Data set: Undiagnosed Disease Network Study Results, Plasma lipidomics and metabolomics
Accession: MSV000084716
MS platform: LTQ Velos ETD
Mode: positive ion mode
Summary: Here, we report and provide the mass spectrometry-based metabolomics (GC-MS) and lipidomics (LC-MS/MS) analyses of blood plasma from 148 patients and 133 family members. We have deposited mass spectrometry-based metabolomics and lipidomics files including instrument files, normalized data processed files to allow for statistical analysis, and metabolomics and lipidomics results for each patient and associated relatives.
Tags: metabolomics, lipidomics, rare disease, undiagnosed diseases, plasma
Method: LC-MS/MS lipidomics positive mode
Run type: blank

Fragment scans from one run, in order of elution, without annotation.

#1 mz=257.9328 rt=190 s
241.0852 : 449; 240.1537 : 999; 239.1321 : 281; 229.0819 : 119; 225.9707 : 135; 216.1737 : 41; 214.8802 : 83; 212.1037 : 153; 201.0193 : 30; 198.0524 : 107; 188.0005 : 33; 173.0566 : 71; 144.1103 : 79; 142.1126 : 123; 141.0728 : 290; 128.0867 : 53

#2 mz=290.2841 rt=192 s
273.1951 : 999; 272.2189 : 266; 258.1654 : 49; 249.0404 : 37; 248.1169 : 33; 232.1092 : 44; 231.1577 : 54; 226.9200 : 177; 221.0359 : 70; 218.0097 : 39; 185.1229 : 131; 169.1719 : 109; 167.0330 : 47; 166.1532 : 38; 123.1004 : 76

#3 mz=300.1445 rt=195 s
283.1110 : 999; 282.2739 : 664; 266.0627 : 46; 264.2099 : 43; 257.7797 : 133; 254.2935 : 209; 253.2288 : 93; 244.2493 : 40; 241.0196 : 241; 240.2324 : 147; 229.9770 : 43; 227.1041 : 65; 220.2811 : 50; 212.0343 : 40; 200.1039 : 50; 197.1983 : 54; 170.1796 : 41; 160.1304 : 54; 129.0347 : 65; 124.9425 : 41; 95.0963 : 42; 88.1148 : 45

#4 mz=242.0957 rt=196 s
242.0960 : 999; 201.0681 : 6; 106.0644 : 8

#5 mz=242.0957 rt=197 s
224.2837 : 999; 222.9022 : 177; 214.2234 : 190; 209.0718 : 32; 207.1255 : 149; 200.2472 : 137; 199.1742 : 54; 195.9119 : 90; 192.1720 : 124; 189.1291 : 131; 182.1945 : 236; 170.0945 : 75; 166.0932 : 138; 158.1919 : 134; 155.1246 : 63; 142.1461 : 79; 140.0809 : 133; 123.0748 : 57; 116.1587 : 33; 112.1360 : 71; 106.9191 : 49; 95.0079 : 38

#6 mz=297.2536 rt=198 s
284.9353 : 55; 280.1161 : 54; 279.1626 : 999; 269.1659 : 106; 261.2722 : 133; 255.1183 : 37; 251.1589 : 96; 239.1128 : 35; 237.2156 : 74; 227.1659 : 51; 222.1637 : 31; 215.1781 : 49; 211.0724 : 38; 209.1775 : 109; 190.9222 : 31; 185.2349 : 35; 168.8491 : 70; 164.9167 : 46; 156.1864 : 154; 153.1739 : 51; 140.9013 : 35

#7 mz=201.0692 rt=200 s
183.1895 : 608; 182.1372 : 101; 172.9984 : 38; 159.9928 : 715; 154.9640 : 56; 143.0615 : 162; 141.8869 : 999; 141.1088 : 185; 123.0907 : 152

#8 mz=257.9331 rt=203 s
241.1573 : 759; 240.1181 : 999; 230.0998 : 47; 229.2913 : 107; 223.2212 : 70; 215.9894 : 38; 214.0952 : 73; 213.1052 : 47; 212.1066 : 88; 200.1333 : 76; 198.2477 : 170; 186.0811 : 78; 184.1832 : 49; 171.9358 : 56; 169.1880 : 110; 146.1923 : 56; 144.1216 : 45; 142.1298 : 81; 141.1088 : 42; 115.1356 : 40; 111.0676 : 79; 83.9609 : 58

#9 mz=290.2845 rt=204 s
273.0638 : 999; 272.2300 : 189; 264.0744 : 37; 253.9677 : 47; 248.1531 : 182; 232.1645 : 39; 230.0392 : 33; 227.1172 : 224; 211.9402 : 31; 206.0350 : 50; 188.9853 : 46; 169.1011 : 47; 107.1336 : 31

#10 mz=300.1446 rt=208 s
283.1535 : 999; 282.2196 : 742; 258.2356 : 92; 241.1600 : 108; 240.0985 : 168; 212.1873 : 104; 199.0435 : 56; 186.2172 : 110; 139.0794 : 37; 121.0416 : 43; 113.0607 : 34

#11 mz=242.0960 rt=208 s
242.0960 : 999; 106.0647 : 9

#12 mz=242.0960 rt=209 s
225.9137 : 114; 225.1091 : 804; 224.1898 : 999; 223.1862 : 224; 205.8999 : 85; 201.0569 : 220; 200.0929 : 53; 199.1210 : 265; 197.0685 : 76; 184.1177 : 74; 183.1299 : 61; 182.1310 : 624; 169.1004 : 51; 167.9073 : 173; 166.1135 : 221; 142.0475 : 59; 137.0649 : 73; 136.1137 : 64; 129.1160 : 94; 115.1106 : 77; 106.9973 : 87; 100.0653 : 71

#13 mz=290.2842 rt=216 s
273.0121 : 999; 272.0168 : 195; 248.8711 : 64; 247.0127 : 42; 230.9176 : 53; 227.0917 : 124; 169.0758 : 86; 166.8300 : 30; 128.9090 : 40

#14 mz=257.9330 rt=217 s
241.1666 : 580; 240.1630 : 999; 239.2411 : 439; 230.2654 : 61; 215.1066 : 120; 213.2047 : 142; 212.1469 : 155; 199.1623 : 63; 198.1907 : 67; 184.1070 : 44; 182.1980 : 100; 171.0792 : 74; 170.2213 : 299; 154.8924 : 109; 153.0081 : 67; 152.1259 : 65; 144.1695 : 74; 143.1258 : 96; 140.0973 : 38; 95.0987 : 49

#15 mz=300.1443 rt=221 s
283.1333 : 999; 282.1266 : 719; 272.1416 : 45; 269.9416 : 38; 265.2974 : 121; 261.9911 : 32; 258.9323 : 42; 257.1974 : 37; 255.2423 : 47; 254.2252 : 160; 242.0005 : 34; 240.7533 : 154; 239.7707 : 113; 229.1039 : 61; 209.2441 : 41; 200.0685 : 92; 197.2426 : 37; 170.0791 : 41; 169.0457 : 32; 168.0784 : 32; 159.1641 : 44; 96.1072 : 39

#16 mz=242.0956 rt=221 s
242.0961 : 999; 201.0702 : 6; 106.0645 : 8

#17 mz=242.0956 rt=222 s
225.1145 : 310; 224.2008 : 999; 216.0139 : 55; 214.2384 : 660; 213.0771 : 64; 206.1764 : 191; 201.0414 : 185; 200.1847 : 165; 196.0506 : 105; 182.2102 : 264; 167.9841 : 51; 156.0590 : 177; 154.0463 : 89; 152.9932 : 54; 141.1515 : 114; 139.1178 : 139; 129.0721 : 41; 110.9892 : 240; 100.9404 : 94; 95.0157 : 87; 82.9937 : 82; 80.9997 : 51

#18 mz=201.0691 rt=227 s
183.8788 : 810; 182.8661 : 999; 169.2143 : 250; 165.2115 : 287; 160.0049 : 567; 158.9826 : 198; 157.1488 : 134; 153.0726 : 211; 141.9914 : 796; 141.0713 : 427; 138.8236 : 89; 115.1127 : 223; 87.1030 : 131; 74.1025 : 490

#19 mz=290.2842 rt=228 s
273.9370 : 35; 273.0574 : 999; 272.2639 : 164; 262.2216 : 126; 258.1754 : 48; 254.8654 : 80; 248.1520 : 127; 230.2437 : 42; 227.1398 : 157; 204.9704 : 34; 193.0233 : 31; 185.1652 : 56; 168.9688 : 153; 144.9620 : 44; 129.0005 : 38; 126.9486 : 35

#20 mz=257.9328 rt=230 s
241.0764 : 605; 240.1423 : 999; 239.0894 : 433; 229.1189 : 58; 226.2212 : 219; 215.0523 : 119; 213.1397 : 105; 204.1041 : 39; 200.1133 : 76; 199.0069 : 51; 188.8667 : 71; 187.2179 : 33; 185.1270 : 50; 169.9673 : 81; 157.1499 : 40; 156.0959 : 114; 154.1212 : 37; 144.8691 : 45; 144.1499 : 96; 142.0965 : 142; 126.0211 : 43; 104.0435 : 85

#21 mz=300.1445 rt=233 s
283.1408 : 999; 282.1427 : 637; 268.1252 : 59; 265.1974 : 33; 264.2255 : 56; 258.9436 : 47; 257.1161 : 45; 256.1681 : 31; 255.2559 : 45; 254.1939 : 40; 253.0670 : 35; 246.7223 : 49; 242.0540 : 71; 241.1400 : 117; 240.1337 : 123; 214.8359 : 41; 198.2353 : 45; 169.9809 : 32; 167.9638 : 53; 156.0207 : 53; 110.1225 : 53; 98.9847 : 44

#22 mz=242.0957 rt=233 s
242.0960 : 999; 214.0898 : 5; 201.0687 : 13; 196.0790 : 7; 171.1129 : 9; 106.0648 : 15

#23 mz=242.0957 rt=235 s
225.0990 : 58; 224.1945 : 999; 214.2637 : 180; 210.2641 : 35; 200.9629 : 36; 199.9656 : 47; 198.8304 : 97; 196.1545 : 121; 182.1658 : 139; 179.1406 : 46; 170.0757 : 61; 158.0646 : 49; 155.1628 : 44; 154.0877 : 43; 139.0948 : 115; 138.0169 : 42; 124.0492 : 35; 113.0596 : 92; 111.1113 : 36; 109.1059 : 35; 106.0409 : 48; 100.0988 : 61

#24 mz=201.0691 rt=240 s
184.1617 : 302; 183.0819 : 999; 181.8130 : 306; 181.0718 : 88; 169.1869 : 66; 160.0892 : 747; 158.8705 : 109; 158.0227 : 95; 155.0014 : 93; 142.1391 : 337; 141.0299 : 400; 131.1719 : 107; 130.1300 : 76; 108.9868 : 84; 99.0242 : 359; 73.0646 : 111

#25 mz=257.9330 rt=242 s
241.1299 : 328; 240.2315 : 999; 239.1972 : 344; 230.0980 : 40; 229.2544 : 234; 221.2707 : 77; 216.8797 : 92; 215.0255 : 78; 200.2109 : 122; 198.9844 : 106; 197.9759 : 59; 197.0125 : 55; 195.1721 : 36; 187.0879 : 150; 183.0760 : 49; 170.0518 : 35; 156.0676 : 67; 155.0876 : 41; 153.0920 : 89; 143.0994 : 170; 142.1022 : 214; 96.0695 : 39

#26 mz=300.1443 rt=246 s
291.2433 : 47; 285.2566 : 31; 283.2983 : 830; 282.2000 : 999; 263.8397 : 38; 259.2914 : 42; 258.2426 : 57; 256.1743 : 80; 242.1570 : 37; 241.0520 : 108; 240.1691 : 118; 226.1817 : 75; 212.0254 : 81; 167.9861 : 74; 123.0243 : 88; 109.1058 : 49; 107.9819 : 46

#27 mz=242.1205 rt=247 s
225.2502 : 191; 224.1172 : 999; 214.2402 : 108; 207.2580 : 95; 184.1029 : 88; 182.1383 : 125; 180.9054 : 56; 172.1335 : 76; 170.1300 : 46; 165.0349 : 42; 159.9517 : 30; 158.1281 : 192; 156.1360 : 92; 154.1210 : 74; 139.1083 : 32; 130.1718 : 32; 123.0251 : 62; 110.0414 : 44; 109.0796 : 116; 88.1058 : 201; 80.9856 : 61

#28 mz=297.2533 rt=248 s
280.1642 : 123; 279.1599 : 999; 269.3371 : 70; 265.2670 : 38; 261.2224 : 61; 255.2466 : 49; 251.2242 : 130; 237.1873 : 56; 233.2906 : 53; 223.2030 : 60; 183.1459 : 41; 165.1356 : 35; 137.0724 : 35; 135.0760 : 32

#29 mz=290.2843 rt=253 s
273.0724 : 999; 272.3039 : 277; 271.2281 : 32; 262.1096 : 39; 255.0560 : 33; 248.9370 : 72; 245.1045 : 39; 231.0004 : 96; 230.1994 : 96; 227.2339 : 129; 226.2137 : 40; 205.0069 : 51; 185.1366 : 44; 171.1112 : 43; 169.0420 : 115; 166.0178 : 108; 158.0323 : 31; 152.1846 : 61

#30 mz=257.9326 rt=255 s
241.0917 : 394; 240.2146 : 999; 238.1386 : 32; 229.2401 : 34; 225.0888 : 42; 216.8388 : 49; 212.0106 : 65; 199.8216 : 70; 198.1137 : 182; 194.1721 : 38; 193.1698 : 43; 171.0448 : 65; 156.1880 : 78; 144.0889 : 68; 143.1326 : 122; 142.0716 : 178

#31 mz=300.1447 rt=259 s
283.2356 : 999; 282.2838 : 745; 265.2491 : 61; 257.1344 : 32; 255.2331 : 64; 254.2359 : 62; 241.9965 : 139; 241.0637 : 283; 239.9792 : 245; 230.1949 : 35; 215.1779 : 175; 200.1546 : 30; 193.9580 : 60; 188.2174 : 57; 172.2028 : 101; 154.1284 : 49; 114.1323 : 38; 85.0477 : 46

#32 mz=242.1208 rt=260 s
242.1205 : 999; 201.0691 : 14; 196.0791 : 6; 171.1126 : 9; 106.0648 : 20

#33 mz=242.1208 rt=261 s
225.1872 : 971; 214.8622 : 67; 214.1765 : 999; 205.9392 : 270; 200.0991 : 137; 198.2315 : 173; 172.1507 : 227; 170.1077 : 74; 169.1677 : 140; 165.8627 : 208; 158.1842 : 187; 137.9924 : 205; 128.1382 : 330; 127.1478 : 49; 114.0160 : 155; 88.1211 : 255; 69.0874 : 46; 60.0053 : 82

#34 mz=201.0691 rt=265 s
184.0160 : 262; 183.0191 : 930; 177.8459 : 161; 174.0003 : 262; 172.1331 : 141; 171.0939 : 115; 159.9637 : 889; 158.9619 : 334; 156.9825 : 567; 155.0507 : 100; 145.0134 : 358; 143.0696 : 128; 141.9663 : 669; 139.8342 : 55; 129.9245 : 161; 128.9272 : 212; 127.0218 : 313; 114.1005 : 520; 101.0124 : 73; 88.0833 : 999

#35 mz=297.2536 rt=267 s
280.2890 : 62; 279.1453 : 999; 265.2271 : 56; 261.2471 : 160; 255.1300 : 47; 251.2374 : 115; 239.1564 : 62; 237.1254 : 99; 233.1665 : 82; 224.9348 : 82; 209.0998 : 55; 207.8796 : 38; 185.1289 : 31; 169.1621 : 33; 165.1585 : 54; 156.0618 : 62; 137.0570 : 37; 127.0679 : 30; 123.0880 : 65

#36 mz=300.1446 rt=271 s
283.0590 : 999; 282.1653 : 731; 272.2562 : 97; 264.2682 : 37; 258.8860 : 66; 258.0846 : 155; 255.1743 : 47; 250.0600 : 36; 242.0697 : 41; 240.8933 : 212; 239.9390 : 125; 232.1087 : 35; 226.0132 : 72; 213.1518 : 116; 212.1919 : 43; 194.8644 : 31; 186.1917 : 96; 172.0718 : 56; 124.9104 : 40; 123.9594 : 39

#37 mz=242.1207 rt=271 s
242.1204 : 999; 214.2172 : 6; 214.0900 : 5; 201.0687 : 10; 196.0785 : 6; 171.1131 : 9; 106.0647 : 19

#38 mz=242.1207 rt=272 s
225.0626 : 713; 214.2076 : 999; 206.1820 : 159; 201.0492 : 330; 198.8476 : 102; 197.8255 : 116; 197.0919 : 290; 196.1020 : 158; 184.0848 : 93; 183.1758 : 69; 182.0269 : 320; 178.0255 : 65; 168.1328 : 55; 156.1577 : 260; 153.0686 : 107; 146.9357 : 80; 140.1834 : 88; 128.1534 : 102; 123.0926 : 83; 111.1370 : 109; 88.0946 : 186; 82.0127 : 132

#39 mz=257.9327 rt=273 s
241.0285 : 614; 240.1541 : 935; 239.1930 : 999; 229.1007 : 210; 222.2579 : 79; 221.0965 : 95; 216.7664 : 77; 216.0383 : 167; 215.1534 : 134; 214.1869 : 75; 213.2262 : 98; 199.0110 : 221; 198.2315 : 85; 188.9581 : 105; 172.1169 : 75; 170.1613 : 211; 168.0473 : 155; 157.0165 : 81; 144.1595 : 127; 142.1563 : 143; 123.0320 : 110; 89.0708 : 97

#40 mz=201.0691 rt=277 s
184.1342 : 258; 183.0372 : 375; 182.0049 : 402; 172.8903 : 305; 165.1152 : 239; 159.9089 : 999; 159.0724 : 154; 157.9828 : 260; 149.1657 : 197; 141.0363 : 212; 127.1656 : 84; 113.9114 : 178; 99.0402 : 66; 95.0724 : 119; 84.0993 : 193

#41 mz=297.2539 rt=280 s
279.1423 : 999; 269.1781 : 42; 265.1431 : 82; 261.1843 : 131; 255.1191 : 34; 251.1079 : 133; 239.1248 : 84; 227.2892 : 33; 209.1382 : 39; 165.0486 : 41; 156.0504 : 55; 123.1655 : 43

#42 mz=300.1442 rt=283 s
283.0903 : 839; 282.0783 : 999; 272.3365 : 60; 258.9424 : 60; 258.1731 : 112; 254.1756 : 81; 241.9415 : 86; 240.8188 : 85; 237.0260 : 90; 236.1080 : 53; 223.1666 : 52; 216.0658 : 42; 215.1205 : 43; 213.1143 : 42; 200.1250 : 37; 194.0743 : 64; 137.0645 : 86; 126.8428 : 41

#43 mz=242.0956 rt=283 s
242.0960 : 999; 201.0683 : 6; 171.1122 : 7; 106.0641 : 11

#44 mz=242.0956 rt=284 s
225.0709 : 623; 224.2203 : 999; 206.9497 : 92; 206.0239 : 156; 200.0465 : 207; 197.0791 : 329; 196.1813 : 152; 195.0784 : 57; 185.0651 : 62; 184.0479 : 194; 183.1222 : 256; 182.0188 : 155; 181.0504 : 124; 178.2190 : 120; 172.1903 : 54; 169.8303 : 121; 156.0217 : 275; 155.0992 : 267; 113.8975 : 53; 111.0794 : 231; 106.1159 : 57; 88.0890 : 110

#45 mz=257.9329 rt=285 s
242.1373 : 53; 241.2187 : 580; 240.0907 : 999; 239.1594 : 703; 230.0705 : 92; 229.2888 : 189; 223.0095 : 72; 215.9951 : 176; 214.1077 : 141; 199.0978 : 55; 198.1616 : 248; 186.1716 : 124; 184.1018 : 83; 170.1022 : 66; 160.0453 : 56; 156.0825 : 97; 144.0965 : 166; 142.9614 : 158; 142.0567 : 451; 131.0215 : 66; 111.0952 : 63; 107.0087 : 98

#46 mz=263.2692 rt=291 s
220.8875 : 43; 204.9392 : 43; 164.9297 : 283; 142.9482 : 51; 132.1382 : 999; 104.9921 : 389

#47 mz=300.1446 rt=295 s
283.1404 : 999; 282.2178 : 989; 281.3268 : 107; 272.7332 : 39; 268.2725 : 107; 265.2518 : 40; 258.2240 : 103; 256.2521 : 45; 255.2044 : 95; 254.2068 : 126; 237.1935 : 61; 224.2643 : 37; 212.1778 : 43; 202.1124 : 40; 195.0546 : 53; 186.1185 : 135; 183.0904 : 62; 179.0536 : 67; 156.9651 : 67; 140.0131 : 62; 126.0643 : 58; 105.9514 : 94

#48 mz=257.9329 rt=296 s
241.1402 : 256; 240.1056 : 999; 239.2464 : 507; 227.9950 : 73; 223.1240 : 67; 216.9254 : 73; 216.0433 : 82; 215.1425 : 135; 214.0561 : 47; 213.1086 : 118; 211.2594 : 32; 208.2603 : 34; 198.1295 : 62; 174.1646 : 45; 143.0902 : 202; 125.1427 : 40; 109.9691 : 238; 89.0530 : 80

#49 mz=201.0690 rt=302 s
160.0459 : 999; 159.0138 : 245; 158.0994 : 212; 142.0854 : 288; 141.0932 : 115

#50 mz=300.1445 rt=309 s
283.1335 : 845; 282.1708 : 999; 272.2389 : 128; 268.3179 : 169; 265.1447 : 128; 264.2202 : 48; 259.0149 : 102; 258.3188 : 82; 254.1523 : 135; 250.0244 : 34; 242.2864 : 197; 241.2095 : 74; 238.1029 : 58; 221.9151 : 131; 214.8921 : 87; 212.2552 : 49; 200.1040 : 61; 195.1779 : 41; 185.1738 : 49; 172.1065 : 94; 168.9773 : 75; 122.0595 : 41

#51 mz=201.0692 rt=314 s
183.9994 : 214; 183.0980 : 999; 177.9013 : 123; 165.1731 : 134; 159.9595 : 508; 159.0760 : 44; 157.9512 : 50; 142.1294 : 257; 141.1086 : 267; 140.0184 : 271; 125.0964 : 161; 115.1247 : 63; 100.1389 : 526

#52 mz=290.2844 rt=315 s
281.2749 : 80; 273.0888 : 999; 272.2409 : 169; 255.1478 : 44; 248.3107 : 78; 245.1575 : 139; 231.1797 : 30; 230.1626 : 130; 227.1174 : 145; 184.8691 : 51; 169.9268 : 51; 169.1239 : 170; 167.1142 : 59

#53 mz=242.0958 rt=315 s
242.0960 : 999; 214.2169 : 7; 201.0704 : 7; 171.1137 : 6; 106.0648 : 11

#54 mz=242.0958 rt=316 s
224.0527 : 999; 221.9100 : 63; 214.1694 : 398; 208.2418 : 102; 205.1588 : 116; 202.2406 : 48; 199.8831 : 238; 197.9792 : 179; 197.0677 : 66; 193.9766 : 131; 184.0040 : 263; 182.0579 : 476; 170.1512 : 100; 163.1776 : 114; 158.1100 : 78; 149.9761 : 210; 144.0730 : 65; 135.0680 : 53; 124.1248 : 83; 111.9497 : 66; 97.0965 : 62; 80.8936 : 67

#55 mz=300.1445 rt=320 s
283.8337 : 50; 283.1743 : 999; 282.2628 : 882; 272.0362 : 109; 271.0372 : 122; 268.1895 : 165; 264.2513 : 118; 259.2373 : 64; 258.3123 : 53; 254.3036 : 223; 244.0429 : 78; 241.1889 : 87; 230.1307 : 51; 225.1517 : 48; 213.1343 : 67; 212.2659 : 193; 201.1068 : 64; 199.1438 : 52; 198.1337 : 49; 194.9350 : 76; 188.0673 : 65; 155.1848 : 57

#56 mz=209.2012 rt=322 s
192.0266 : 84; 191.0326 : 999; 182.1490 : 244; 167.0062 : 555; 166.1265 : 177; 164.9581 : 42; 163.1008 : 40; 151.0662 : 75; 148.9919 : 638; 147.1091 : 32; 139.1160 : 260; 137.0385 : 42; 135.9435 : 40; 132.9968 : 90; 109.0225 : 42; 100.1248 : 87

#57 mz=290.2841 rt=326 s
273.9031 : 67; 273.1208 : 999; 262.2019 : 77; 258.1022 : 39; 248.2271 : 142; 227.0934 : 357; 220.2286 : 31; 204.8230 : 47; 195.1638 : 41; 189.1821 : 35; 169.0016 : 237; 162.0590 : 35; 128.9038 : 49

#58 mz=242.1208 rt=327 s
242.1206 : 999; 214.2171 : 7; 201.0696 : 5; 171.1124 : 7; 106.0645 : 8

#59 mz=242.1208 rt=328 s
225.1731 : 212; 224.1152 : 999; 223.2212 : 108; 214.2232 : 325; 211.8349 : 114; 206.2641 : 243; 204.1056 : 60; 200.0951 : 125; 199.1849 : 66; 196.1525 : 119; 195.1723 : 58; 183.1876 : 80; 181.9280 : 409; 178.0200 : 121; 172.0545 : 165; 141.9919 : 107; 139.1154 : 60; 126.9915 : 56; 126.1258 : 129; 123.0986 : 149; 113.0605 : 90; 88.1063 : 139

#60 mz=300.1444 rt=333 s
290.7293 : 45; 283.1852 : 999; 282.2599 : 831; 271.7952 : 48; 269.1687 : 36; 264.2962 : 83; 258.0121 : 58; 256.1554 : 57; 254.3129 : 51; 241.9821 : 140; 241.0247 : 133; 240.1708 : 123; 236.7956 : 62; 231.7740 : 107; 230.1949 : 50; 200.1201 : 44; 186.0488 : 66; 184.0037 : 32; 141.0283 : 59; 129.0765 : 33; 117.1528 : 49; 88.1221 : 74

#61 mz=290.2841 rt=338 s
273.1655 : 999; 272.0896 : 175; 262.2513 : 31; 261.1277 : 57; 249.1369 : 31; 248.0299 : 138; 245.1424 : 44; 244.1645 : 55; 229.8188 : 42; 227.1505 : 200; 226.2253 : 41; 175.0865 : 49; 169.1904 : 54

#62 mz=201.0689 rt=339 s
185.9527 : 329; 183.8691 : 183; 183.0639 : 231; 181.9478 : 36; 173.1030 : 88; 169.0367 : 34; 159.9275 : 938; 144.9734 : 65; 141.9867 : 382; 141.0486 : 85; 128.9282 : 71; 115.0880 : 264; 88.1201 : 999

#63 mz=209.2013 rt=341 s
192.1565 : 135; 191.0474 : 999; 182.2280 : 471; 181.0317 : 52; 180.1105 : 31; 176.9847 : 146; 166.9780 : 589; 165.1140 : 166; 163.0256 : 54; 149.9709 : 36; 148.9523 : 623; 140.1120 : 97; 139.0733 : 154; 123.1275 : 92; 103.1099 : 39; 99.0391 : 45; 94.9461 : 39
